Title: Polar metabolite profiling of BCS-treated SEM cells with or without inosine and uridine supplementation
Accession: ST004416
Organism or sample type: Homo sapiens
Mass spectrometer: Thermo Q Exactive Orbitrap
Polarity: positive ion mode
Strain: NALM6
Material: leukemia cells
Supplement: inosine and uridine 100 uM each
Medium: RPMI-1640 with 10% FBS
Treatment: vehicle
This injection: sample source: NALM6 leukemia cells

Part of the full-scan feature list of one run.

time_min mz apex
5.03 560.326 3.4e5
5.03 156.066 3.4e5
5.03 123.092 2.8e5
5.03 564.358 2.4e5
5.03 156.079 2.2e5
5.03 782.471 1.5e5
5.03 84.508 1.3e5
5.03 461.207 1.2e5
5.03 113.071 1.2e5
5.03 137.071 1.2e5
5.03 381.170 1.0e5
5.03 716.557 9.4e4
5.03 775.602 8.7e4
5.04 144.982 7.0e5
5.04 237.196 3.6e5
5.04 186.095 3.4e5
5.04 192.138 2.6e5
5.04 516.301 2.3e5
5.04 230.175 1.6e5
5.04 420.319 1.4e5
5.04 164.055 1.4e5
5.04 215.131 1.4e5
5.04 184.073 1.4e5
5.04 294.115 1.3e5
5.04 190.107 1.3e5
5.04 371.315 1.2e5
5.04 362.157 9.7e4
5.04 445.176 9.0e4
5.06 680.478 2.7e5
5.06 351.010 2.4e5
5.06 251.185 2.4e5
5.06 107.065 2.2e5
5.06 163.071 2.2e5
5.06 295.211 2.0e5
5.06 413.780 1.7e5
5.06 472.275 1.6e5
5.06 270.315 1.5e5
5.06 139.048 1.3e5
5.06 111.059 1.3e5
5.06 157.078 1.3e5
5.06 276.088 1.2e5
5.06 90.547 1.2e5
5.06 144.081 1.1e5
5.06 224.076 1.1e5
5.06 368.424 1.0e5
5.06 108.060 1.0e5
5.08 88.076 8.7e5
5.08 137.045 7.2e5
5.08 157.071 2.4e5
5.08 127.073 2.3e5
5.08 117.085 1.9e5
5.08 198.104 1.9e5
5.08 772.619 1.8e5
5.08 208.169 1.5e5
5.08 818.927 1.2e5
5.08 537.192 1.2e5
5.08 233.065 1.1e5
5.08 745.592 1.1e5
5.08 337.031 1.0e5
5.08 132.081 8.1e4
5.10 173.056 2.0e5
5.10 138.054 2.0e5
5.10 203.175 1.8e5
5.10 172.067 1.4e5
5.10 236.149 1.3e5
5.10 267.083 1.3e5
5.10 151.058 1.1e5
5.10 794.603 8.1e4
5.12 155.075 2.4e5
5.12 312.114 1.9e5
5.12 172.141 1.5e5
5.12 813.682 1.3e5
5.12 796.619 1.2e5
5.12 379.972 1.2e5
5.12 650.467 1.2e5
5.12 428.248 1.1e5
5.12 419.112 1.0e5
5.12 191.143 7.3e4
5.14 140.044 4.9e5
5.14 156.066 3.6e5
5.14 168.011 2.8e5
5.14 71.939 2.5e5
5.14 812.614 2.0e5
5.14 367.004 1.3e5
5.14 242.175 1.2e5
5.14 808.583 1.2e5
5.14 370.279 1.1e5
5.14 768.587 1.0e5
5.14 124.039 9.5e4
5.14 187.071 8.6e4
5.14 259.020 8.5e4
5.16 146.060 2.0e5
5.16 158.076 1.5e5
5.16 314.146 1.5e5
5.16 665.464 1.1e5
5.16 218.102 9.0e4
5.18 310.110 1.4e5
5.18 159.092 1.4e5
5.18 815.464 1.3e5
5.18 502.244 1.2e5
5.18 147.080 1.2e5
5.18 178.159 9.6e4
5.20 204.087 7.2e5
5.20 204.106 3.1e5
5.20 747.608 2.3e5
5.20 256.175 2.1e5
5.20 130.061 1.9e5
5.20 90.547 1.5e5
5.20 232.154 1.1e5
5.20 319.065 9.3e4
5.20 197.056 8.5e4
5.20 220.081 8.0e4
5.22 86.060 2.0e5
5.22 120.061 1.9e5
5.22 151.096 1.4e5
5.22 785.586 1.4e5
5.22 84.508 1.3e5
5.22 398.010 1.2e5
5.22 681.482 1.2e5
5.22 202.107 1.2e5
5.22 136.039 1.2e5
5.22 577.413 1.2e5
5.22 390.119 1.1e5
5.22 811.602 1.0e5
5.22 337.329 9.4e4
5.22 254.108 8.8e4
5.22 333.299 7.0e4
5.24 203.139 3.0e5
5.24 422.337 2.0e5
5.24 350.326 1.3e5
5.24 251.046 1.2e5
5.24 198.043 1.1e5
5.24 240.152 1.1e5
5.26 770.603 1.3e5
5.26 813.618 1.0e5
5.27 278.104 9.7e4
5.29 134.081 2.9e5
5.29 532.384 2.7e5
5.29 120.061 2.0e5
5.29 200.164 1.4e5
5.29 120.030 1.3e5
5.29 413.775 1.2e5
5.29 447.346 9.5e4
5.29 380.336 9.0e4
5.29 124.063 7.4e4
5.31 414.029 2.5e5
5.31 294.054 1.2e5
5.31 160.060 1.2e5
5.31 205.082 1.0e5
5.31 424.363 8.1e4
5.31 248.093 7.9e4
5.31 512.415 7.7e4
5.31 413.960 7.1e4
5.31 87.623 7.1e4
5.33 763.596 1.2e5
5.33 235.081 1.1e5
5.33 256.227 8.8e4
5.33 195.076 8.3e4
5.33 238.089 7.5e4
5.33 421.960 7.2e4
5.35 144.138 3.1e5
5.35 498.027 1.9e5
5.35 414.231 1.7e5
5.35 102.091 1.4e5
5.35 120.100 1.4e5
5.35 614.482 1.1e5
5.35 113.023 1.1e5
5.35 244.093 1.0e5
5.35 114.055 9.7e4
5.35 492.985 8.2e4
5.35 120.044 7.9e4
5.37 102.082 1.7e5
5.37 120.031 1.4e5
5.37 227.102 8.4e4
5.37 198.087 8.0e4
5.39 102.051 2.2e5
5.39 84.508 1.1e5
5.41 306.098 8.3e5
5.41 305.102 2.5e5
5.41 217.082 1.4e5
5.41 250.109 1.1e5
5.41 869.942 9.7e4
5.41 602.001 9.3e4
5.41 448.233 8.6e4
5.41 370.331 7.9e4
5.41 149.071 7.8e4
5.41 128.107 6.9e4
5.43 159.076 3.8e5
5.43 122.070 2.5e5
5.43 120.061 2.4e5
5.43 288.088 2.0e5
5.43 459.069 7.4e4
5.43 773.622 6.5e4
5.45 201.087 5.1e5
5.45 517.041 3.5e5
5.45 214.071 2.7e5
5.45 120.070 2.4e5
5.45 161.092 1.3e5
5.45 298.096 9.9e4
5.45 183.076 9.3e4
5.45 419.113 7.7e4
5.45 432.279 7.2e4
5.47 129.102 5.3e5
5.47 141.066 5.3e5
5.47 173.165 2.5e5
5.47 570.457 1.3e5
5.47 413.021 1.1e5
5.47 152.034 8.9e4
5.47 368.315 8.5e4
5.47 489.361 8.4e4
5.47 215.139 7.1e4
5.49 72.044 7.5e5
5.49 74.060 3.8e5
5.49 104.059 2.1e5
5.49 197.056 1.0e5
5.49 277.200 8.2e4
5.49 211.180 8.0e4
5.49 152.071 7.6e4
5.49 186.124 7.2e4
5.51 119.085 1.6e5
5.51 518.033 1.4e5
5.51 128.143 9.1e4
5.51 160.097 8.7e4
5.51 280.162 8.6e4
5.51 744.553 6.7e4
5.51 768.587 6.5e4
5.53 119.081 6.3e5
5.53 103.052 1.8e5
5.53 200.184 9.3e4
5.53 95.060 8.0e4
5.54 158.117 1.9e5
5.54 121.062 1.4e5
5.54 752.513 1.2e5
5.54 343.113 1.2e5
5.54 125.090 1.1e5
5.54 189.087 1.1e5
5.54 350.002 9.3e4
5.54 172.169 9.2e4
5.54 187.071 8.7e4
5.54 117.102 6.3e4
5.56 148.097 4.6e5
5.56 155.154 2.1e5
5.56 120.102 1.6e5
5.56 120.030 1.6e5
5.56 413.781 1.3e5
5.56 382.133 1.1e5
5.56 144.085 1.1e5
5.56 213.160 1.1e5
5.56 248.076 1.0e5
5.56 276.144 8.0e4
5.56 114.055 8.0e4
5.56 769.554 7.7e4
5.58 120.069 2.1e5
5.58 120.071 1.2e5
5.58 365.993 8.9e4
5.58 331.209 7.1e4
5.60 90.055 7.3e5
5.60 130.086 5.6e5
5.60 142.123 1.6e5
5.60 232.154 1.3e5
5.60 302.067 1.3e5
5.60 445.177 9.7e4
5.60 146.081 6.5e4
5.62 232.081 4.7e5
5.62 104.070 4.6e5
5.62 90.547 1.4e5
5.62 146.154 1.1e5
5.62 122.081 1.1e5
5.62 129.066 9.8e4
5.62 796.619 8.6e4
5.62 404.308 6.8e4
5.62 174.112 6.4e4
5.64 364.989 4.7e5
5.64 548.010 4.5e5
5.64 102.058 3.6e5
5.64 233.065 1.7e5
5.64 164.055 1.3e5
5.64 194.054 1.1e5
5.64 251.046 8.7e4
5.64 227.102 8.3e4
5.64 295.085 7.8e4
5.66 185.165 2.5e5
5.66 220.081 1.4e5
5.66 691.995 8.6e4
5.66 218.102 7.6e4
5.68 152.057 6.8e5
5.68 146.045 3.7e5
5.68 215.066 2.1e5
5.68 194.117 1.9e5
5.68 319.081 9.8e4
5.68 275.074 6.4e4
5.68 149.071 6.3e4
5.70 294.081 7.3e5
5.70 276.071 5.6e5
5.70 182.190 5.2e5
5.70 156.029 3.2e5
5.70 410.073 3.0e5
5.70 134.117 3.0e5
5.70 240.050 2.3e5
5.70 191.102 2.1e5
5.70 258.060 1.7e5
5.70 293.097 1.3e5
5.70 217.118 1.1e5
5.72 319.094 1.2e5
5.72 152.047 1.1e5
5.72 211.180 9.8e4
5.72 230.066 9.1e4
5.72 296.097 8.0e4
5.72 88.021 7.1e4
5.74 210.061 4.5e5
5.74 102.028 9.6e4
5.74 172.116 8.3e4
5.74 242.066 7.0e4
5.76 320.078 3.6e5
5.76 156.102 2.7e5
5.76 245.076 1.2e5
5.76 120.044 7.9e4
5.78 102.059 2.2e5
5.78 119.085 1.2e5
5.78 153.066 7.7e4
5.78 796.540 7.3e4
5.78 123.091 6.6e4
5.79 179.126 3.4e5
5.79 278.086 2.7e5
5.79 188.128 1.2e5
5.81 173.165 4.6e5
5.81 338.088 1.3e5
5.81 337.104 1.1e5
5.81 160.097 1.0e5
5.81 433.330 8.5e4
5.81 123.103 7.7e4
5.81 326.253 7.5e4
5.81 155.107 7.3e4
5.83 72.081 9.6e5
5.83 241.154 8.7e5
5.83 123.097 2.9e5
5.83 203.175 1.9e5
5.83 116.061 1.6e5
5.83 76.088 9.0e4
5.83 200.055 8.3e4
5.83 445.994 6.7e4
5.83 95.060 5.3e4
5.85 116.066 8.7e5
5.85 161.128 9.9e4
5.85 448.232 7.8e4
5.85 261.060 6.3e4
5.87 166.072 7.8e5
5.87 132.138 4.8e5
5.87 116.064 3.3e5
5.87 241.117 3.0e5
5.87 242.222 2.3e5
5.87 116.056 1.8e5
5.87 420.968 8.6e4
5.87 813.682 7.9e4
5.87 247.087 7.8e4
5.89 159.113 1.7e5
5.89 170.096 1.5e5
5.89 658.508 8.4e4
5.89 232.154 7.9e4
5.91 128.143 5.1e5
5.91 118.122 1.7e5
5.91 665.464 1.1e5
5.91 459.988 8.4e4
5.91 403.118 7.7e4
5.93 116.038 6.6e5
5.93 778.515 2.1e5
5.93 122.079 1.4e5
5.93 307.113 9.2e4
5.93 502.393 8.6e4
5.93 774.599 8.4e4
5.93 796.539 8.3e4
5.95 157.097 3.6e5
5.95 118.123 2.6e5
5.95 526.431 1.7e5
5.95 815.464 1.3e5
5.95 166.123 1.3e5
5.95 496.939 1.1e5
5.95 476.306 9.7e4
5.95 512.416 9.3e4
5.95 439.382 6.9e4
5.95 702.535 6.4e4
5.97 117.067 7.4e5
5.97 506.348 1.2e5
5.97 709.491 1.1e5
5.97 150.112 1.1e5
5.97 112.076 1.1e5
5.97 237.169 9.5e4
5.97 142.086 8.1e4
5.99 121.081 6.9e5
5.99 242.124 5.3e5
5.99 518.369 2.8e5
5.99 501.390 2.4e5
5.99 359.253 2.0e5
5.99 512.043 1.6e5
5.99 393.150 1.4e5
5.99 128.107 1.2e5
5.99 475.952 1.0e5
5.99 196.133 1.0e5
5.99 502.243 8.5e4
5.99 251.046 7.6e4
